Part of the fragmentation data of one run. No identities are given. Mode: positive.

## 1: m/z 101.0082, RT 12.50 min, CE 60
x: [59.0492,69.0698]
intensity: [100,21]

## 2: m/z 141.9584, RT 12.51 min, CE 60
x: [55.9345,56.9423,59.9302,68.9820,69.0697,72.9371,82.0137,86.9926,90.9477,100.0242,101.0081,105.0032,110.0084,113.9636,114.0400,118.0347,119.0188,123.0137,128.0191,131.9740,132.0504,137.0292]
intensity: [3,27,2,31,4,14,14,77,7,58,3,100,4,15,4,24,15,17,54,7,3,4]

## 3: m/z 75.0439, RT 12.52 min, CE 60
x: [74.9878,75.0440,75.0997]
intensity: [1,100,38]

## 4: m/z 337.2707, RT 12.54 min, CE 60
x: [51.9402,53.9901,68.9426,72.9373,84.9596,90.9604,96.9374,114.9482,132.9588,146.9742,164.9290,201.1098,204.8888,208.8840,214.8723,218.9045,222.8988,236.8786,264.9085,269.7212,296.9007,337.2708]
intensity: [15,6,12,9,23,6,18,17,19,7,8,20,26,21,8,8,14,9,7,7,11,100]

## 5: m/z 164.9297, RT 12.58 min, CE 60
x: [55.9345,56.9423,68.9820,72.9370,74.9526,86.9926,88.9682,90.9475,91.0239,101.0082,102.9476,104.9632,105.0031,118.9424,119.0188,122.9737,123.0136,132.9580,133.0344,136.9531,137.0293,150.9686]
intensity: [6,54,63,22,10,100,9,16,6,15,5,40,61,12,80,9,6,5,5,6,17,5]

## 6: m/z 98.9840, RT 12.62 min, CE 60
x: [62.9630,80.9733,98.9841]
intensity: [1,1,100]

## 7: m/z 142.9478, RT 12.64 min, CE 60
x: [65.9256,66.9334,68.9822,69.9828,78.9944,83.0148,84.9441,86.9929,87.9931,98.9596,100.0243,101.0250,105.0034,106.0038,111.0210,118.9677,119.0363,119.9758,120.0203,124.9373,129.0201,142.9482]
intensity: [12,9,10,26,7,11,11,12,49,12,8,35,13,52,9,9,14,6,9,100,36,66]

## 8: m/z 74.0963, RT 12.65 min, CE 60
x: [74.0599,74.0679,74.0963]
intensity: [2,1,100]

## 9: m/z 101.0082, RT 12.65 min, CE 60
x: [59.0492,69.0698]
intensity: [100,22]

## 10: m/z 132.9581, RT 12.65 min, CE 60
x: [56.9423,68.9820,70.9977,73.0133,86.9926,91.0238,101.0082,105.0032,109.0344,119.0188,123.0136]
intensity: [5,50,3,2,100,6,7,89,2,35,11]

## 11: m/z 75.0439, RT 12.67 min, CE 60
x: [74.9878,75.0440,75.0997]
intensity: [1,100,36]

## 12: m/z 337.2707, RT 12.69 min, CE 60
x: [51.9402,56.9648,68.9426,84.9596,90.9767,114.9483,118.9430,132.9589,201.1096,204.8888,208.8839,218.8691,218.9050,220.8830,228.8875,248.8776,264.9082,337.2714]
intensity: [25,9,19,30,11,15,10,18,28,26,25,8,8,10,8,9,11,100]

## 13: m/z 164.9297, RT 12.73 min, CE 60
x: [55.9344,56.9423,68.9820,72.9370,74.9526,86.9527,86.9926,88.9682,90.9475,91.0238,101.0082,104.9632,105.0031,118.9424,119.0188,122.9737,123.0136,133.0344,136.9529,137.0293,150.9686,164.9299]
intensity: [5,51,62,20,9,4,100,8,14,6,16,40,63,11,85,10,5,5,5,20,5,4]

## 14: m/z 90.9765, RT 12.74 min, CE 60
x: [62.9818,65.0387]
intensity: [100,32]

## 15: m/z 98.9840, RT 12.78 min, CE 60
x: [62.9629,80.9734,98.9841]
intensity: [1,1,100]

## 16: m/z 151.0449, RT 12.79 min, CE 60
x: [55.9345,56.9423,56.9649,58.9608,70.9977,72.9370,73.0134,74.9527,84.9596,86.9519,86.9556,86.9638,88.9683,90.9476,91.0239,102.9476,104.9632,105.0395,109.0345,118.9789,122.9738,136.9895]
intensity: [12,64,7,6,9,31,6,8,13,5,16,13,8,31,23,18,100,7,9,9,38,11]

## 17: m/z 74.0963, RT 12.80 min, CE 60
x: [74.0599,74.0679,74.0963]
intensity: [2,1,100]

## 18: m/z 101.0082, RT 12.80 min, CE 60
x: [59.0492,69.0698]
intensity: [100,23]

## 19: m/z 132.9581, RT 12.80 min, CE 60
x: [56.9423,68.9820,70.9977,73.0133,86.9926,91.0239,101.0082,105.0032,109.0346,119.0188,123.0137]
intensity: [5,58,3,2,100,6,8,71,2,33,8]

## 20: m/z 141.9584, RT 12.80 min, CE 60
x: [55.9346,56.9423,68.9821,69.0699,72.9370,82.0136,86.9926,90.9475,100.0242,101.0083,105.0032,110.0088,113.9636,114.0399,118.0348,118.9426,119.0188,123.0137,128.0191,131.9741,132.0506,137.0292]
intensity: [4,32,35,3,15,16,83,8,60,4,100,6,18,3,21,3,15,15,58,8,3,4]

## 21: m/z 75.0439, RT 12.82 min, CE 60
x: [75.0440,75.0996]
intensity: [100,32]

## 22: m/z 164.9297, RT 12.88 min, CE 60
x: [55.9344,56.9423,62.9816,68.9820,72.9370,74.9526,86.9527,86.9926,88.9682,90.9475,91.0239,101.0082,104.9632,105.0031,118.9425,119.0188,122.9737,123.0136,133.0343,136.9529,137.0293,150.9686]
intensity: [6,52,5,59,22,10,5,100,8,17,6,16,42,66,11,89,10,6,6,6,21,5]

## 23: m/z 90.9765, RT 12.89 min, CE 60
x: [52.0463,55.0597,59.0493,62.9818]
intensity: [24,25,26,100]

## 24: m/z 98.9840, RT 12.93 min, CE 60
x: [80.9735,98.9841]
intensity: [1,100]

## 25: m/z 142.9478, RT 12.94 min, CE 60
x: [59.9303,65.9254,66.9333,68.9822,69.9829,83.0144,84.9438,86.9928,87.9932,98.9596,100.9387,101.0250,105.0032,106.0040,111.0205,118.9672,119.0361,120.0199,124.0154,124.9375,129.0202,142.9479]
intensity: [7,12,12,11,17,11,15,16,48,20,5,28,15,50,10,18,16,9,6,100,41,51]

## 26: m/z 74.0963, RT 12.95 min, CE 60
x: [74.0599,74.0680,74.0963]
intensity: [2,1,100]

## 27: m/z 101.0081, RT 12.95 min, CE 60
x: [59.0492,69.0698]
intensity: [100,22]

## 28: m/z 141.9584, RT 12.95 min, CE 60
x: [55.9344,56.9423,68.9820,69.0698,72.9370,74.9527,82.0137,86.9926,90.9476,100.0242,101.0083,105.0032,110.0086,113.9636,114.0398,118.0347,119.0189,123.0137,128.0191,131.9740,137.0297]
intensity: [4,38,37,4,21,2,18,85,8,61,4,100,7,22,4,25,13,18,53,9,5]

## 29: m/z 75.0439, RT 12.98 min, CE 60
x: [74.9877,75.0440,75.0996]
intensity: [1,100,34]

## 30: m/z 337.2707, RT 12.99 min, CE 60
x: [51.9402,67.9350,68.9427,72.9372,84.9596,96.9374,114.9480,132.9588,190.8733,201.1098,204.8891,208.8834,218.8674,218.9051,220.8840,222.9003,236.8783,248.8785,264.9097,266.9675,296.8995,337.2716]
intensity: [28,14,25,17,50,25,21,44,13,35,52,38,19,21,19,14,15,12,21,12,23,100]

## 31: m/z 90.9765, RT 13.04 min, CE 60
x: [56.9699,58.9604,59.0492,62.9818,63.0661,65.0385]
intensity: [31,100,64,96,38,99]

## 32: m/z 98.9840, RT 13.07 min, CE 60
x: [62.9629,80.9734,98.9841]
intensity: [1,1,100]

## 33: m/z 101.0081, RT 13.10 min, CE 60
x: [59.0492,69.0698]
intensity: [100,21]

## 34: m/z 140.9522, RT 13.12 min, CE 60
x: [57.9349,60.9864,63.9285,64.9363,78.9939,78.9971,80.9926,82.9468,93.0125,95.0081,96.9625,97.0076,98.9417,99.0031,111.0230,113.0187,116.9721,117.9802,125.0389,126.9367,127.0153,127.0344]
intensity: [6,4,14,9,4,5,7,16,3,5,19,5,7,21,11,100,17,4,4,8,36,43]

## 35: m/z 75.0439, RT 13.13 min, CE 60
x: [75.0440,75.0997]
intensity: [100,12]

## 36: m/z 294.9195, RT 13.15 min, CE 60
x: [55.9344,56.9648,72.9370,84.9595,102.9701,146.9049,164.9155,174.8999,180.8878,182.9260,192.9105,197.8905,208.8827,210.9209,220.9050,226.8932,236.8775,238.9155,248.9001,254.8881,266.9108,268.9038]
intensity: [16,25,11,100,12,16,22,13,28,8,34,12,22,16,13,43,14,9,18,22,9,8]

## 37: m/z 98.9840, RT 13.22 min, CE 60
x: [62.9630,80.9734,98.9841]
intensity: [1,1,100]

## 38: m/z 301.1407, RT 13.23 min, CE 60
x: [55.9344,56.9424,56.9650,72.9372,73.9418,80.9478,84.9597,90.9474,94.1015,104.9632,154.9420,156.9025,172.9523,198.8545,216.8657,222.9949,244.8592,253.9212,272.8542,301.1379]
intensity: [58,100,30,82,21,30,56,39,21,52,55,29,49,78,32,26,58,30,55,59]

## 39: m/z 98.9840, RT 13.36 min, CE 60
x: [62.9629,80.9734,98.9841]
intensity: [1,2,100]

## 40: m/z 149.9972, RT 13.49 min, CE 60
x: [55.9345,56.9423,56.9648,71.9292,72.9370,73.9448,74.9526,84.9596,85.9629,90.9476,91.9554,104.9633,105.9347,105.9710,107.9504,108.9582,117.9455,118.9424,119.9503,123.9451,135.9561,136.9531]
intensity: [100,12,5,7,23,5,5,10,5,29,17,8,10,4,4,6,10,6,14,9,9,6]

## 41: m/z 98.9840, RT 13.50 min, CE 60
x: [62.9630,80.9735,98.9841]
intensity: [1,2,100]

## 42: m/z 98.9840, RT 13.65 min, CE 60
x: [62.9629,80.9735,98.9841]
intensity: [1,2,100]

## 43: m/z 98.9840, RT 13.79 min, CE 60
x: [62.9629,80.9734,98.9841]
intensity: [1,2,100]

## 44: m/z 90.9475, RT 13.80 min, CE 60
x: [55.9346,65.0386,72.9370,73.0647,90.9476]
intensity: [7,4,100,2,83]

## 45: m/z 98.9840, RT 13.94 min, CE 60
x: [62.9630,80.9734,98.9840]
intensity: [1,2,100]

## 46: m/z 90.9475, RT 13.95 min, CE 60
x: [55.9345,65.0386,72.9370,90.9475]
intensity: [6,4,100,83]

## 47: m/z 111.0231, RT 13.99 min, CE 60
x: [55.0543,60.9864,69.0698,78.9970,83.0489,83.0602,93.0124,97.0075,111.0231]
intensity: [4,12,2,32,3,2,5,81,100]

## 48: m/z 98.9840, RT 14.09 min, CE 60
x: [62.9629,80.9734,98.9841]
intensity: [1,2,100]

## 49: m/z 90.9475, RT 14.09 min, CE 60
x: [55.9345,65.0385,72.9370,73.0648,90.9476]
intensity: [6,4,100,3,80]

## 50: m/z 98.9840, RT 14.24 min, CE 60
x: [62.9629,80.9734,98.9840]
intensity: [1,2,100]

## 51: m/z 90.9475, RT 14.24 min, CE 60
x: [55.9345,65.0385,72.9370,73.0647,90.9476]
intensity: [7,4,100,2,77]

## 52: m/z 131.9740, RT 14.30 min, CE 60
x: [55.9345,56.0496,57.0335,72.9370,86.0962,90.9476,108.9582,113.9635,131.9740]
intensity: [11,2,4,100,2,68,9,20,14]

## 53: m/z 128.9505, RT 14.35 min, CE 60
x: [55.0547,55.9345,59.0496,69.0338,69.0703,71.0494,72.9370,83.0495,83.0859,90.9476,101.0598,108.9584,111.0444,113.9635,114.9713,128.9504]
intensity: [6,100,4,4,4,2,21,4,4,15,2,3,3,9,35,17]

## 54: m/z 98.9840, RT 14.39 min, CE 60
x: [62.9629,80.9734,98.9840]
intensity: [1,2,100]

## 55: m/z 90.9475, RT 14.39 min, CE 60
x: [55.9345,65.0385,72.9370,90.9476]
intensity: [5,4,100,81]

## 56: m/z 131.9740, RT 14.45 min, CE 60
x: [55.9345,57.0335,72.9370,86.0963,90.9475,98.9839,100.9432,108.9582,113.9636,131.9740]
intensity: [10,5,100,2,76,3,2,10,21,14]

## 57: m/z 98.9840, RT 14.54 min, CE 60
x: [62.9629,80.9734,98.9840]
intensity: [1,2,100]

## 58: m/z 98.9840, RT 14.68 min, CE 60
x: [62.9629,80.9734,98.9840]
intensity: [1,2,100]

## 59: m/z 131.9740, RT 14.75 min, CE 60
x: [55.9344,55.9453,57.0335,72.9370,86.0962,90.9476,100.9434,108.9581,113.9636,131.9741]
intensity: [9,2,4,100,3,67,3,10,18,13]

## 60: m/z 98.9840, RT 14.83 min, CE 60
x: [62.9629,80.9734,98.9840]
intensity: [1,2,100]

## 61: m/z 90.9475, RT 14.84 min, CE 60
x: [55.9345,56.9649,65.0387,72.9370,73.0645,90.9476]
intensity: [7,5,5,100,2,73]

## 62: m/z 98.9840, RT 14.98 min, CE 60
x: [62.9629,80.9734,98.9841]
intensity: [1,2,100]

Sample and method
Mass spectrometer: Thermo Q Exactive Orbitrap
Study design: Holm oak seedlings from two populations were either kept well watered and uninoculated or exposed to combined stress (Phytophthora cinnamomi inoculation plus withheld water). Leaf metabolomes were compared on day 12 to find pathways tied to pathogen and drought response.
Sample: method: positive mode; material: cytokinins mix; run type: standard; chromatography: Reversed phase; ACQUITY UPLC BEH C18 (100 x 2.1mm,1.7um)
Study: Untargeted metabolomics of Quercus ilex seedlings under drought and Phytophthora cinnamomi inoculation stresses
